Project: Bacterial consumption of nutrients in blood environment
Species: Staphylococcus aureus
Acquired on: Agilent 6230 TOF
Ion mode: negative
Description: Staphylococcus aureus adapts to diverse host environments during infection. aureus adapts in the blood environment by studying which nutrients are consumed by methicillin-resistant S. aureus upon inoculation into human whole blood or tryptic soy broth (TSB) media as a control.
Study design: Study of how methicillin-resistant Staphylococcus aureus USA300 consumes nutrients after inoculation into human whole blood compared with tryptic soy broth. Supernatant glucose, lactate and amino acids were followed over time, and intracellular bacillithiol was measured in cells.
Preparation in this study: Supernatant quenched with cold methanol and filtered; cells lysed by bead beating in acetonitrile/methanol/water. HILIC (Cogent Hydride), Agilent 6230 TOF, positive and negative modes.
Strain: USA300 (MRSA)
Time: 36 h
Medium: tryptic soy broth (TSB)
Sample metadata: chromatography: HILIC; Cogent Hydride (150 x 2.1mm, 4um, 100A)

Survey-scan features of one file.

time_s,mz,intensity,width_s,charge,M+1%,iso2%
340,170.042,1.0e5,12,-,-,-
340,238.028,5.7e4,12,1,10,-
343,237.087,7.6e4,15,-,-,-
368,156.026,1.2e5,21,1,7,-
368,224.014,8.6e4,22,-,-,-
373,112.039,7.9e4,69,-,-,-
379,135.970,1.3e5,72,-,-,-
393,144.922,1.8e5,53,-,-,-
393,132.922,9.9e4,76,-,-,-
396,713.472,2.3e5,16,1,42,42
397,723.501,2.7e5,16,1,45,12
397,791.488,1.8e5,16,1,45,12
422,319.161,1.7e5,6,1,16,-
422,387.148,9.7e4,7,1,18,-
428,128.958,3.6e5,101,-,-,-
428,212.919,5.5e4,91,-,-,-
451,711.219,1.2e5,9,1,32,9
451,795.180,7.3e4,11,1,35,17
461,196.071,1.8e5,14,1,12,-
464,196.945,9.2e4,125,-,-,-
491,966.000,5.0e5,221,1,22,5
493,216.933,5.6e4,66,-,-,-
515,173.092,3.3e5,15,1,10,1
515,241.079,6.0e4,16,-,-,-
520,1017.657,8.7e4,14,1,57,20
521,949.669,1.4e5,14,1,59,19
521,939.640,1.1e5,14,1,57,47
523,264.933,8.0e4,109,1,7,10
524,298.150,1.2e5,35,1,17,-
528,366.138,6.7e4,54,-,-,-
540,119.035,1.7e5,110,1,9,2
541,279.108,1.5e5,40,-,-,-
545,180.971,1.5e5,53,-,-,-
547,112.039,6.9e4,103,-,-,-
547,728.343,5.8e4,11,1,44,19
550,403.182,1.5e5,15,1,22,5
550,134.865,8.8e4,42,-,-,-
551,499.251,5.7e4,12,1,27,-
553,164.037,1.1e5,11,1,9,6
554,543.277,3.3e5,12,1,28,6
557,506.236,1.9e5,10,1,27,6
559,542.212,6.9e4,11,-,-,-
569,265.093,6.4e5,9,1,13,2
569,586.283,3.0e5,11,1,32,8
569,303.128,9.2e4,10,1,17,-
570,301.069,1.8e5,8,1,14,33
570,339.106,1.6e5,8,1,14,34
570,379.086,1.5e5,6,1,17,3
570,613.265,1.4e5,10,1,32,12
570,503.192,9.6e4,7,1,26,11
575,292.105,1.6e5,10,1,14,33
575,256.129,1.3e5,10,1,14,-
575,494.228,6.3e4,10,-,-,-
576,559.236,1.2e5,12,1,28,8
582,549.215,1.7e5,9,1,28,7
582,321.080,1.5e5,24,-,-,-
582,243.064,9.5e4,18,1,13,33
587,237.983,9.1e4,132,-,-,-
588,269.080,9.1e5,28,1,16,34
588,471.202,3.5e5,29,1,25,9
588,1077.594,9.7e4,15,1,60,23
588,233.100,7.7e4,28,-,-,-
592,279.109,1.9e5,22,1,17,3
592,296.099,1.3e5,34,-,-,-
594,347.096,1.9e6,34,1,16,2
600,414.198,2.2e5,10,1,22,4
601,351.091,9.7e4,13,1,18,4
603,132.867,1.1e5,105,-,-,-
605,134.864,1.3e5,85,-,-,-
605,180.972,8.2e4,52,-,-,-
611,628.307,1.7e5,11,1,35,8
614,135.970,1.5e5,110,-,-,-
614,399.154,1.5e5,11,1,20,35
615,259.059,2.5e5,17,1,13,36
615,461.181,1.1e5,19,1,22,-
616,337.075,4.9e5,17,1,15,3
617,286.077,6.6e4,16,1,14,-
619,626.297,4.7e5,12,1,34,-
620,132.922,6.9e4,119,1,15,-
623,144.922,1.8e5,79,1,14,-
624,248.959,5.1e5,103,1,5,-
626,80.975,1.5e6,96,-,-,-
626,61.988,2.0e5,121,-,-,-
627,957.969,1.2e5,139,-,-,-
627,134.890,9.8e4,83,1,10,-
628,82.972,4.8e5,98,-,-,-
631,208.971,8.3e4,83,-,-,-
634,955.971,3.5e5,139,1,22,-
636,429.128,1.2e5,8,1,22,37
639,676.305,5.8e4,9,1,39,11
640,286.070,5.2e5,9,1,14,32
640,364.086,4.6e5,9,1,16,2
640,488.192,2.0e5,9,1,25,9
640,313.089,8.9e4,10,1,16,4
642,660.309,1.1e5,8,1,37,10
647,532.236,8.8e4,6,1,26,8
650,300.086,4.9e5,7,1,15,34
650,378.102,3.3e5,7,1,17,3
650,502.208,1.7e5,7,1,26,10
650,275.123,1.5e5,6,1,15,-
650,327.105,8.4e4,7,1,15,-
656,580.309,9.5e5,6,1,31,7
656,818.406,5.7e4,6,1,44,17
656,638.268,5.4e4,6,1,33,34
658,698.310,9.2e4,8,1,35,-
661,134.867,8.9e4,15,-,-,-
662,197.962,8.0e4,28,-,-,-
662,497.171,6.5e4,73,1,25,-
664,373.065,2.1e5,27,1,14,8
664,295.049,1.4e5,75,1,12,37
664,170.943,9.4e4,28,-,-,-
664,322.068,6.3e4,37,-,-,-
664,305.078,6.0e4,109,1,13,-
665,102.956,7.4e4,97,-,-,-
666,96.960,1.5e5,91,-,-,-
672,342.163,7.0e4,6,1,18,-
672,264.147,6.7e4,6,-,-,-
679,263.090,3.5e5,5,1,13,32
679,341.107,1.9e5,5,1,14,-
679,465.212,1.5e5,5,1,22,9
682,673.315,7.2e4,3,1,34,-
683,190.037,5.8e5,7,1,8,34
683,687.418,3.0e5,5,1,42,-
683,217.056,1.5e5,6,1,10,-
684,268.054,1.9e6,5,1,10,1
684,309.131,1.8e6,4,1,16,2
684,154.061,1.6e6,6,1,8,1
684,392.160,7.1e5,6,1,18,7
684,331.112,6.8e4,5,1,19,-
685,453.210,1.3e5,3,-,-,-
685,477.281,7.9e4,7,1,32,-
686,524.247,7.2e5,5,1,27,6
686,688.331,3.7e5,4,1,39,-
686,746.355,1.0e5,5,-,-,-
686,387.224,8.8e4,4,1,24,-
686,673.399,6.3e4,5,-,-,-
686,485.221,5.7e4,3,-,-,-
687,574.335,4.7e6,4,1,36,7
687,812.433,2.4e5,5,1,46,17
687,675.383,1.3e5,4,1,47,-
687,633.303,1.0e5,4,1,46,17
687,463.265,6.2e4,8,1,46,-
687,423.233,6.2e4,5,1,22,-
687,640.401,5.4e4,4,-,-,-
688,555.350,1.2e6,4,1,33,-
688,395.204,2.8e5,5,1,21,-
688,431.181,2.4e5,4,1,24,35
688,454.302,2.2e5,5,1,26,-
688,420.234,1.5e5,5,-,-,-
688,520.288,1.2e5,4,-,-,-
688,645.369,8.8e4,4,-,-,-
688,444.247,8.0e4,4,-,-,-
688,661.365,7.0e4,5,-,-,-
688,541.333,6.9e4,5,-,-,-
688,509.198,6.8e4,4,-,-,-
688,357.249,6.7e4,4,-,-,-
688,669.344,6.4e4,4,-,-,-
688,425.209,5.5e4,5,-,-,-
689,389.218,1.5e5,5,1,25,-
689,617.313,1.3e5,4,1,42,15
689,345.212,1.2e5,7,1,21,-
689,511.323,1.2e5,5,1,29,-
689,359.227,7.4e4,5,-,-,-
689,258.181,5.5e4,4,-,-,-
689,329.218,5.4e4,5,1,20,-
690,158.980,8.8e4,4,-,-,-
690,315.202,6.9e4,9,1,21,-
691,465.246,8.4e4,7,1,32,-
691,259.077,7.1e4,5,1,26,-
692,331.197,7.5e4,6,1,17,-
693,487.287,4.4e5,7,1,26,5
693,295.049,2.0e5,13,1,11,37
693,547.288,1.6e5,6,1,28,-
693,305.078,1.2e5,15,1,12,7
693,131.081,1.2e5,13,1,6,-
693,405.178,1.1e5,8,-,-,-
693,435.235,1.0e5,8,1,29,-
693,642.292,8.3e4,8,1,37,-
694,281.072,1.3e5,15,1,10,-
694,497.171,9.8e4,13,-,-,-
694,313.184,7.2e4,9,1,17,-
694,527.316,6.6e4,8,1,42,-
695,237.090,1.4e6,20,1,11,6
695,145.097,5.1e5,12,1,8,-
695,291.202,3.8e5,10,1,16,3
695,451.230,1.9e5,8,1,30,6
695,277.187,1.5e5,8,1,14,-
695,191.102,9.6e4,13,1,11,-
695,632.340,7.5e4,8,1,45,14
695,301.187,7.2e4,7,1,16,-
695,322.068,6.9e4,21,1,15,6
695,241.086,6.9e4,13,1,14,8
696,154.061,1.6e5,12,-,-,-
696,181.073,1.1e5,13,1,10,32
696,406.217,1.0e5,13,-,-,-
697,180.972,1.4e5,20,1,5,-
698,331.163,1.0e5,6,1,18,-
698,543.296,5.5e4,9,1,47,-
699,246.144,2.1e5,6,1,14,-
699,526.250,7.4e4,13,1,30,-
699,381.188,7.4e4,7,-,-,-
700,412.255,3.3e5,8,1,23,5
700,282.121,9.0e4,7,-,-,-
701,343.126,3.8e5,16,1,15,36
701,549.278,3.3e5,9,1,31,7
701,644.309,1.8e5,9,1,34,13
703,855.493,7.5e4,9,1,49,19
704,444.228,1.1e6,13,1,26,9
704,307.150,7.7e5,18,1,16,3
704,545.260,1.2e5,13,-,-,-
705,558.221,1.5e5,8,1,28,9
705,480.205,1.4e5,9,1,24,39
705,682.326,6.6e4,13,1,41,20
705,580.203,6.1e4,10,1,30,12
707,373.065,1.5e5,25,1,14,7
709,421.143,1.3e5,16,1,18,5
710,515.265,1.4e5,11,1,28,-
717,170.832,6.8e5,10,1,6,84
717,168.835,4.6e5,10,-,-,-
718,174.827,2.7e5,11,-,-,-
718,176.825,7.3e4,10,-,-,-
723,483.292,7.3e4,15,1,27,6
724,162.838,5.2e5,33,1,3,-
734,469.277,7.7e4,16,1,27,6
735,718.351,7.6e4,8,1,41,11
740,677.336,3.6e5,8,1,37,9
745,160.841,5.9e5,33,1,3,-
745,164.835,1.7e5,33,-,-,-
749,300.122,1.7e5,8,1,16,35
750,378.138,2.8e5,9,1,17,2
753,771.374,8.5e4,5,1,39,11
755,96.960,2.2e5,28,-,-,-
764,652.341,1.7e5,5,1,35,11
764,870.413,9.3e4,4,1,44,16
764,801.409,5.7e4,4,1,47,-
764,515.319,5.6e4,5,1,29,-
765,659.371,6.8e4,5,1,34,-
766,373.065,1.8e5,23,1,13,6
767,248.959,5.9e5,14,1,5,1
767,180.972,9.4e4,13,1,5,-
768,492.292,1.2e5,4,1,28,6
769,342.179,6.9e4,4,1,16,33
769,420.195,6.3e4,4,-,-,-
772,516.231,2.7e5,5,1,27,6
773,647.272,7.4e4,5,1,30,12
781,629.352,7.5e4,5,1,37,8
786,1149.580,1.2e5,7,1,65,23
788,178.976,1.2e5,24,1,4,-
788,206.971,1.1e5,22,-,-,-
788,306.936,8.4e4,154,-,-,-
788,230.954,5.4e4,32,-,-,-
790,228.965,5.4e4,12,-,-,-
791,256.954,2.8e5,34,1,9,7
794,240.959,6.4e4,42,1,11,9
926,160.841,4.8e5,138,1,3,91
926,255.821,9.4e4,139,1,9,88
926,170.832,5.9e4,123,-,-,-
928,164.835,1.4e5,138,1,4,-
938,197.962,1.4e5,21,1,4,-
